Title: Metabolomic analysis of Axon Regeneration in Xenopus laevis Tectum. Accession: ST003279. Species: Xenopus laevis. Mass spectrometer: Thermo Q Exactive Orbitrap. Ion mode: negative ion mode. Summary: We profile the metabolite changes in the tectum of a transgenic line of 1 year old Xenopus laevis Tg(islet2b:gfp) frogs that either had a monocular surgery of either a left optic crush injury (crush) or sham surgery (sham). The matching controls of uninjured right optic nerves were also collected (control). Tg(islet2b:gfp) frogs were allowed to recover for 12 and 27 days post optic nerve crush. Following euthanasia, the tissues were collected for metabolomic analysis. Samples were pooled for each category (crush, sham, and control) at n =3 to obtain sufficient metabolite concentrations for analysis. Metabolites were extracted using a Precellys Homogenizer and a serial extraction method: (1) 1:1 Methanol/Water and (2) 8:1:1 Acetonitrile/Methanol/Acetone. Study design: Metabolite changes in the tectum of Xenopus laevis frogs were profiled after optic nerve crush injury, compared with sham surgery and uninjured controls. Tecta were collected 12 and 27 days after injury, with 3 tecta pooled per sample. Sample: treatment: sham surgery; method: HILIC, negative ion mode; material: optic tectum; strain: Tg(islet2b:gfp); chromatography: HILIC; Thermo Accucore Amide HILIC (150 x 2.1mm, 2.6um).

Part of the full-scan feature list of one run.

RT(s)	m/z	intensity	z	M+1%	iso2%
319	144.893	8.8e3	-	-	-
319	270.014	8.1e3	-	-	-
319	380.844	7.7e3	-	-	-
320	344.979	1.2e4	-	-	-
323	203.947	9.5e3	-	-	-
323	166.915	8.0e3	-	-	-
323	183.032	7.1e3	-	-	-
323	370.815	6.9e3	-	-	-
323	206.944	6.4e3	-	-	-
323	296.054	6.2e3	-	-	-
323	373.148	5.5e3	-	-	-
323	158.978	5.1e3	-	-	-
324	173.085	1.4e5	1	9	-
324	89.023	9.6e4	-	-	-
324	125.898	7.7e4	-	-	-
324	110.898	7.4e4	-	-	-
324	381.161	7.2e4	-	-	-
324	135.075	5.5e4	-	-	-
324	135.970	5.2e4	-	-	-
324	232.109	5.1e4	-	-	-
324	84.950	4.9e4	-	-	-
324	194.915	4.4e4	-	-	-
324	246.125	3.8e4	1	14	-
324	260.141	3.7e4	-	-	-
324	192.051	3.6e4	-	-	-
324	114.016	3.1e4	-	-	-
324	264.136	3.1e4	-	-	-
324	140.985	3.0e4	-	-	-
324	274.890	2.6e4	-	-	-
324	383.158	2.4e4	1	21	-
324	391.190	2.4e4	-	-	-
324	120.928	2.3e4	-	-	-
324	100.003	2.3e4	-	-	-
324	228.994	2.3e4	-	-	-
324	135.029	2.0e4	-	-	-
324	186.883	1.9e4	-	-	-
324	280.909	1.8e4	-	-	-
324	219.091	1.8e4	-	-	-
324	121.029	1.6e4	-	-	-
324	71.013	1.5e4	-	-	-
